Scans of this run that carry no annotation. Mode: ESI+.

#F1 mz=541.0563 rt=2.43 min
156.007/19,
181.048/35,
267.154/12,
271.028/100,
272.035/11,
273.026/9,
283.151/49,
325.093/12,
343.102/10,
479.246/51

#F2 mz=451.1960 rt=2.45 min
139.046/44,
151.038/37,
155.067/38,
167.066/51,
175.067/59,
181.080/43,
251.126/46,
281.133/92,
283.149/46,
347.144/100

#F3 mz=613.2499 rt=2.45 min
155.067/15,
167.069/10,
175.070/9,
281.139/11,
329.138/13,
347.149/89,
348.150/11,
421.184/100,
422.188/31,
451.194/33

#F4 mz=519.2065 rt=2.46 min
127.033/23,
145.045/53,
163.056/41,
167.065/20,
181.047/47,
195.099/19,
213.111/100,
271.082/15,
289.094/14,
307.102/18

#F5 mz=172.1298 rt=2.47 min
79.012/8,
109.097/12,
110.098/7,
111.069/6,
111.113/6,
137.094/8,
139.029/7,
154.119/79,
161.066/7,
172.129/100

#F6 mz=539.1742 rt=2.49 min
181.046/56,
182.047/9,
194.081/13,
249.111/14,
281.132/12,
283.151/31,
337.105/19,
345.136/10,
523.272/9,
539.173/100

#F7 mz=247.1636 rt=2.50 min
85.035/11,
85.090/6,
98.058/6,
115.042/9,
149.074/6,
154.121/7,
155.102/7,
176.080/10,
227.099/14,
247.164/100

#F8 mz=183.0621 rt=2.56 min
95.041/23,
123.038/100,
123.074/10,
140.037/15,
142.060/10,
151.066/11,
155.066/75,
155.106/10,
167.101/14,
183.062/86

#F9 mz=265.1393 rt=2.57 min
87.037/4,
143.081/4,
161.098/5,
191.115/3,
203.066/3,
207.097/55,
208.102/5,
231.134/3,
249.112/31,
265.140/100

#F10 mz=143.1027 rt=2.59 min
83.044/5,
83.079/41,
85.058/5,
97.095/27,
107.080/14,
115.051/6,
125.090/100,
143.104/42

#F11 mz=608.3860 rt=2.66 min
89.054/32,
133.083/57,
177.107/56,
181.047/46,
337.105/40,
365.136/81,
591.357/100,
592.358/35,
605.225/69,
608.392/91

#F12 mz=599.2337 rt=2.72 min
181.046/100,
182.051/9,
199.058/11,
257.135/4,
265.104/4,
285.130/8,
325.090/9,
337.105/9,
343.102/36,
344.103/7

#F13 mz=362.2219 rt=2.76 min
87.037/23,
89.054/61,
102.061/19,
124.077/30,
133.080/100,
137.057/12,
155.097/18,
163.074/18,
177.109/28,
221.137/13

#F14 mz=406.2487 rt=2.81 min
80.047/17,
89.054/84,
102.062/26,
124.078/29,
133.081/100,
146.090/16,
155.096/51,
177.110/69,
199.121/22,
221.136/18

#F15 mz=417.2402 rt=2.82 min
89.054/100,
133.081/42,
144.073/82,
166.086/58,
177.107/48,
188.102/60,
210.116/44,
232.126/29,
245.069/24,
415.163/43

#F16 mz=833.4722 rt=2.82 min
93.064/2,
181.047/3,
219.140/2,
353.191/3,
499.198/3,
824.236/2,
829.513/2,
830.515/2,
831.250/2,
833.470/100

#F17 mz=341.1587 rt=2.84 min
163.072/33,
169.046/100,
170.053/92,
171.058/12,
181.046/23,
291.120/14,
305.141/13,
339.178/22,
339.208/19,
341.158/28

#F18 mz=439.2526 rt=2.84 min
89.053/83,
133.082/100,
144.074/81,
166.087/79,
177.109/50,
188.100/49,
210.113/47,
437.217/32,
437.246/30,
439.251/25

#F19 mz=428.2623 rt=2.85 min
89.054/100,
102.062/29,
124.073/13,
133.081/93,
146.088/22,
155.097/37,
177.108/51,
199.122/24,
221.136/19,
428.266/13

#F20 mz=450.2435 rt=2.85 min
89.055/3,
177.110/2,
188.101/3,
210.113/2,
249.094/2,
425.725/2,
447.232/4,
447.737/9,
448.239/2,
450.243/100

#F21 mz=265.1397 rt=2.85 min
133.096/3,
175.148/2,
202.154/2,
207.136/3,
209.115/11,
231.137/2,
249.143/5,
257.130/2,
263.128/4,
265.139/100

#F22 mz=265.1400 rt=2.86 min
121.055/1,
181.090/1,
209.115/2,
212.109/1,
217.062/1,
249.143/3,
254.028/1,
258.076/1,
263.137/1,
265.140/100

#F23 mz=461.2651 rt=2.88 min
89.053/97,
133.080/84,
144.074/99,
166.087/55,
177.108/72,
188.101/100,
210.112/43,
221.138/18,
232.131/19,
265.140/22

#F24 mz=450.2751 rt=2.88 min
89.055/71,
102.061/19,
111.066/14,
133.081/100,
142.087/18,
146.090/14,
155.095/29,
175.094/13,
177.110/60,
199.124/13

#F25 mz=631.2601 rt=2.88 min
181.046/100,
182.050/12,
199.059/9,
235.132/11,
253.139/19,
271.152/10,
289.163/14,
319.147/8,
343.104/31,
344.100/9

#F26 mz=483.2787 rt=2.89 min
89.053/100,
133.081/99,
144.072/76,
166.086/76,
177.109/58,
188.101/73,
210.116/22,
221.136/26,
254.140/20,
481.276/29

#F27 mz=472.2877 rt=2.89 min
89.053/85,
102.063/14,
124.075/26,
133.081/100,
146.088/14,
155.095/22,
177.109/62,
199.121/13,
221.136/28,
243.150/10

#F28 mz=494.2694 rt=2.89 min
133.081/4,
144.074/2,
151.035/11,
169.046/4,
177.108/3,
185.077/4,
254.140/2,
491.261/7,
491.762/5,
494.270/100

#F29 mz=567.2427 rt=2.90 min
181.047/100,
182.050/16,
189.123/3,
199.057/12,
207.137/13,
325.092/7,
343.101/27,
344.109/6,
565.292/3

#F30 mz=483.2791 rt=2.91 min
89.054/83,
124.074/20,
133.081/100,
144.073/50,
166.087/62,
188.105/37,
210.114/34,
221.136/22,
481.244/42,
481.270/41

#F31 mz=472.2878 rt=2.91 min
87.037/21,
89.054/42,
133.081/100,
155.096/28,
177.109/46,
233.076/38,
261.111/49,
263.121/19,
265.149/18,
469.274/27

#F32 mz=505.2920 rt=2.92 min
89.054/100,
133.081/88,
144.073/46,
166.086/33,
177.108/53,
188.100/54,
233.074/28,
293.130/37,
295.048/96,
313.060/50

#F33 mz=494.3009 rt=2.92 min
87.038/20,
89.054/78,
124.077/19,
133.082/100,
155.094/38,
177.110/74,
233.078/33,
283.151/45,
301.094/19,
303.028/21

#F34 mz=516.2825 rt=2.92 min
89.053/4,
177.108/6,
191.142/9,
209.152/18,
211.164/10,
307.153/6,
309.161/6,
408.140/6,
513.275/10,
516.282/100

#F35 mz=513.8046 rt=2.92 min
89.054/36,
133.081/28,
144.075/23,
177.110/28,
181.047/25,
191.141/57,
209.151/100,
210.152/17,
211.163/16,
512.255/21

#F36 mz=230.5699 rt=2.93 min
105.028/100,
149.056/15,
150.058/22,
160.989/11,
178.998/20,
181.035/13,
197.010/23,
207.051/24,
215.020/26,
225.061/15

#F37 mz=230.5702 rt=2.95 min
105.028/100,
149.057/15,
150.058/15,
160.987/15,
163.024/23,
178.997/19,
197.010/44,
207.053/19,
215.023/34,
225.061/16

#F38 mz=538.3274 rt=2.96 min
89.054/76,
124.077/26,
133.082/100,
151.037/50,
155.094/39,
177.108/69,
199.124/27,
221.138/36,
243.148/23,
535.284/29

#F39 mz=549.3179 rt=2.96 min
89.053/7,
133.081/13,
166.089/6,
177.108/5,
188.101/4,
210.113/4,
233.077/11,
337.104/100,
337.155/4,
338.108/19

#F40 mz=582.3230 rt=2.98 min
133.080/5,
181.049/3,
337.104/3,
571.332/5,
571.829/3,
579.316/9,
579.832/7,
580.326/3,
580.350/4,
582.323/100

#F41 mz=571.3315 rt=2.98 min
89.053/51,
133.082/100,
166.089/44,
177.107/60,
181.046/56,
188.100/35,
210.113/33,
232.125/31,
365.135/94,
571.330/30

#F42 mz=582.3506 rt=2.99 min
89.054/59,
133.081/100,
144.073/14,
155.096/19,
177.109/84,
199.122/33,
221.136/30,
268.080/17,
579.317/22,
580.347/14

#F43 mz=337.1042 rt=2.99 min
178.062/2,
181.045/2,
181.075/1,
195.055/1,
221.077/1,
301.204/1,
302.169/1,
321.201/1,
335.182/32,
337.104/100

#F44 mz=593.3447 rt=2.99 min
89.053/53,
133.083/100,
144.072/33,
166.085/46,
177.109/57,
188.102/55,
210.114/51,
254.141/52,
590.315/42,
593.346/39

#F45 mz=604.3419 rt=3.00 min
89.053/18,
102.062/7,
133.081/34,
155.095/12,
177.111/20,
199.123/8,
221.136/16,
243.152/7,
602.337/6,
604.335/100

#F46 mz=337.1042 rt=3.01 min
141.084/1,
145.100/1,
149.054/2,
163.083/1,
169.086/1,
177.092/1,
181.043/1,
277.144/1,
335.181/36,
337.104/100

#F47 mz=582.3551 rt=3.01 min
89.053/61,
133.081/100,
155.097/32,
199.121/31,
221.134/44,
243.148/33,
267.159/28,
317.115/35,
337.103/53,
580.328/36

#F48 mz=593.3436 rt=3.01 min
133.045/12,
133.084/24,
144.073/19,
181.047/12,
277.100/53,
281.173/12,
283.169/30,
307.169/100,
337.102/20,
349.180/24

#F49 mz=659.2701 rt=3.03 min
107.044/7,
181.047/100,
182.050/10,
199.057/8,
281.151/10,
299.164/4,
325.090/4,
343.102/35,
344.105/7

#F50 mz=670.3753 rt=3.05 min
89.053/10,
133.082/15,
166.091/4,
177.109/10,
181.050/5,
353.186/4,
667.352/5,
667.884/9,
668.402/8,
670.376/100

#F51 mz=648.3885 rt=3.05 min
87.039/6,
133.062/7,
133.082/22,
155.095/8,
177.107/24,
199.125/7,
337.106/100,
338.107/24,
646.250/12,
646.758/7

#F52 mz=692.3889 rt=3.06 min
89.054/13,
177.107/9,
181.046/10,
221.133/9,
337.102/7,
351.207/6,
367.207/6,
689.904/11,
690.408/13,
692.389/100

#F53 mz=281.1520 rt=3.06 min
107.045/38,
197.057/25,
199.071/9,
209.077/9,
211.075/100,
212.079/22,
225.086/13,
226.089/10,
279.154/22,
281.149/87

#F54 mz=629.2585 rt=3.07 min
107.045/8,
151.035/100,
152.040/7,
169.048/23,
177.106/8,
187.109/12,
281.153/16,
282.158/6,
313.090/47,
314.097/7

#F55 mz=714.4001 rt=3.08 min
83.045/9,
89.055/8,
133.081/25,
177.106/13,
276.159/12,
351.210/9,
365.139/8,
397.178/9,
712.421/14,
714.400/100

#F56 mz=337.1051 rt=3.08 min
107.051/2,
152.042/1,
158.995/2,
172.070/1,
176.070/2,
177.004/1,
334.693/1,
335.181/14,
335.217/2,
337.104/100

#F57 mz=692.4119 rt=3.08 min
133.082/100,
177.109/65,
181.048/95,
195.095/62,
298.169/66,
349.166/63,
351.172/63,
472.266/55,
485.216/89,
689.902/84

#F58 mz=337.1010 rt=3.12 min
147.107/1,
149.052/2,
195.103/2,
260.097/2,
280.081/1,
302.169/1,
319.196/1,
335.145/2,
335.181/13,
337.104/100

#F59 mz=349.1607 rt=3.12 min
153.079/7,
155.099/6,
177.097/6,
181.048/6,
211.129/8,
248.118/6,
333.200/7,
347.149/11,
347.182/39,
349.163/100

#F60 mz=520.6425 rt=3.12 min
80.048/40,
89.053/74,
102.063/57,
124.072/43,
133.081/100,
144.075/29,
166.085/47,
177.104/79,
199.122/37,
221.137/60

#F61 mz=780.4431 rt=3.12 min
131.082/22,
177.110/18,
291.176/22,
345.191/18,
367.232/19,
383.219/19,
465.262/23,
642.871/19,
777.971/34,
780.439/100

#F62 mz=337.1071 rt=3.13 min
165.970/1,
205.124/1,
215.147/1,
260.100/1,
271.167/1,
276.165/1,
318.195/1,
335.141/3,
335.182/10,
337.104/100

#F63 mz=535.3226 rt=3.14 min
89.052/72,
102.063/23,
111.070/28,
124.073/26,
133.080/100,
155.093/27,
177.109/83,
533.280/27,
533.303/30,
535.321/78

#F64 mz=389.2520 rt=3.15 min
127.112/2,
149.052/2,
203.065/3,
233.075/3,
308.088/3,
333.161/3,
351.121/2,
369.134/4,
387.170/4,
389.251/100

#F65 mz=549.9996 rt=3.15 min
80.048/6,
89.053/12,
133.083/10,
177.111/7,
181.044/8,
188.101/8,
221.140/9,
233.078/15,
337.105/100,
338.109/25

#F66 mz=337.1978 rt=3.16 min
145.079/2,
147.075/1,
153.083/1,
247.121/1,
251.131/1,
291.161/1,
319.168/2,
335.142/3,
335.183/14,
337.198/100

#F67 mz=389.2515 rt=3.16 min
149.065/2,
175.071/2,
207.094/2,
291.225/2,
319.100/2,
351.256/2,
387.173/2,
387.213/3,
387.233/3,
389.251/100

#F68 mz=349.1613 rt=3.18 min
137.043/2,
184.122/2,
219.038/3,
275.119/2,
318.170/3,
321.101/3,
333.198/4,
347.151/5,
347.188/4,
349.162/100

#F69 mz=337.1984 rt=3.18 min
167.146/1,
196.075/1,
228.145/1,
230.070/1,
232.118/1,
269.108/2,
274.128/1,
335.145/3,
335.181/11,
337.199/100

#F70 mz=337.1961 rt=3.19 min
124.077/2,
229.990/2,
233.123/3,
277.143/3,
283.067/2,
293.171/3,
318.218/3,
335.184/21,
335.222/6,
337.196/100

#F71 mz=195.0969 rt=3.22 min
81.067/7,
105.034/7,
107.044/7,
113.055/8,
132.976/7,
155.068/9,
162.040/7,
169.044/7,
175.144/6,
195.096/100

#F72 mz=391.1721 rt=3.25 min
217.142/8,
231.120/12,
245.137/16,
345.176/7,
355.208/12,
373.223/25,
374.224/12,
389.153/7,
389.194/18,
391.173/100

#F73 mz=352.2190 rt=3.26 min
141.086/3,
209.130/4,
231.100/4,
264.121/3,
291.120/17,
297.154/3,
333.204/8,
350.198/14,
350.288/4,
352.216/100

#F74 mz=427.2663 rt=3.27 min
149.095/17,
197.117/20,
209.152/19,
331.180/16,
395.234/15,
407.247/18,
425.170/31,
425.213/44,
425.247/51,
427.263/100

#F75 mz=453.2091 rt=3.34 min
251.122/12,
335.178/19,
336.200/8,
377.194/9,
393.228/7,
394.224/6,
433.253/8,
450.257/10,
451.264/100,
453.209/53

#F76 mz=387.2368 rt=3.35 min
125.090/42,
143.099/9,
149.094/16,
171.100/20,
172.101/10,
189.114/32,
237.145/9,
281.146/9,
369.226/18,
387.234/100

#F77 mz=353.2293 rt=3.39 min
125.055/2,
149.091/2,
209.151/1,
214.169/1,
233.113/2,
237.109/2,
258.096/2,
293.204/1,
351.210/15,
353.229/100

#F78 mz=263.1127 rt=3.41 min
261.108/100,
263.115/32

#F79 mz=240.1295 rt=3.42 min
105.028/19,
117.086/11,
163.072/100,
164.075/8

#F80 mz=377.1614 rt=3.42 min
197.081/6,
206.086/3,
258.100/100,
259.104/4,
295.085/4

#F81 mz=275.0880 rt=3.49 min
91.049/4,
141.091/6,
157.076/5,
175.105/4,
226.117/4,
252.137/3,
262.072/3,
264.132/3,
273.186/4,
275.086/100

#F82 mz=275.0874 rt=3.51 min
107.027/7,
157.079/14,
165.089/5,
171.041/6,
190.131/6,
191.974/5,
199.054/7,
244.098/6,
258.151/5,
275.088/100

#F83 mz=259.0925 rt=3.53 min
137.051/1,
259.092/100

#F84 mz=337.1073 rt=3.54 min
231.171/1,
247.091/2,
290.143/1,
317.246/1,
320.220/1,
335.115/1,
335.148/1,
335.185/5,
335.217/14,
337.105/100

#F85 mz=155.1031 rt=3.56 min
95.080/14,
109.096/100,
110.097/4,
119.082/3,
137.093/32,
155.103/32

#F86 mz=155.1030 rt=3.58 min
91.049/3,
95.044/8,
95.080/7,
109.096/100,
119.081/5,
137.093/25,
155.104/34

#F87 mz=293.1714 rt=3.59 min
123.035/60,
183.094/15,
187.105/13,
188.112/12,
191.104/14,
235.131/15,
236.130/17,
274.133/13,
287.123/14,
293.173/100

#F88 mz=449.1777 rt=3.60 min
123.076/2,
133.061/6,
241.132/3,
245.146/3,
411.241/3,
429.244/3,
446.261/2,
447.231/7,
447.269/12,
449.179/100

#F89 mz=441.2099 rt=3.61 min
139.110/15,
149.056/19,
201.126/52,
227.130/17,
229.140/27,
233.074/48,
251.126/21,
312.119/23,
319.140/15,
439.230/100

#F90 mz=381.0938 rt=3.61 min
201.123/5,
225.086/5,
233.076/33,
234.076/6,
335.202/5,
363.211/7,
379.164/6,
379.209/12,
379.246/6,
381.096/100

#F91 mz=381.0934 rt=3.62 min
163.109/8,
175.144/11,
233.077/26,
237.107/8,
363.247/10,
369.210/8,
379.169/11,
379.210/30,
379.255/14,
381.093/100

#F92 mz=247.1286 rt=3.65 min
81.061/4,
115.071/4,
159.028/5,
190.066/7,
202.091/5,
228.225/6,
234.105/6,
238.119/4,
245.116/6,
247.128/100

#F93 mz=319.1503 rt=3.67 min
166.083/4,
197.112/4,
202.108/2,
225.108/3,
226.126/2,
281.158/2,
288.135/2,
317.201/3,
317.225/3,
319.150/100

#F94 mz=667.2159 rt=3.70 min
337.102/50,
338.102/12,
353.100/100,
354.102/20,
549.235/10,
609.248/16,
610.262/9,
665.308/13,
665.349/15,
665.426/17

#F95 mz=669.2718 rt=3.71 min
169.098/4,
227.141/6,
337.108/10,
353.099/14,
489.217/5,
549.235/7,
609.246/22,
610.253/8,
667.341/7,
669.274/100

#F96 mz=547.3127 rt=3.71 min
245.133/27,
337.102/100,
338.108/33,
341.201/23,
355.205/19,
359.206/19,
373.226/17,
529.306/49,
545.340/50,
547.315/29

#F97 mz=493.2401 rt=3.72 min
133.096/3,
137.091/4,
229.085/3,
259.098/5,
328.134/4,
328.159/4,
490.253/4,
490.335/3,
491.273/12,
493.240/100

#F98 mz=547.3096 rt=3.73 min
217.102/18,
227.127/26,
245.137/21,
335.214/17,
337.105/100,
338.106/27,
529.302/37,
545.300/25,
545.348/57,
545.395/17

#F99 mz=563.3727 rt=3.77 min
121.064/4,
245.142/5,
261.108/4,
293.177/4,
323.186/4,
419.235/4,
421.255/4,
447.272/8,
561.338/55,
563.367/100

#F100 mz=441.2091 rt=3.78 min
117.086/37,
149.055/100,
163.070/40,
171.099/27,
173.077/13,
193.086/27,
233.077/28,
365.156/20,
439.138/58,
439.271/53

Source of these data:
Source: Homo sapiens
Instrument: maXis
Sample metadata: material: skin; clinical group: healthy
Project: DrugMetabolism
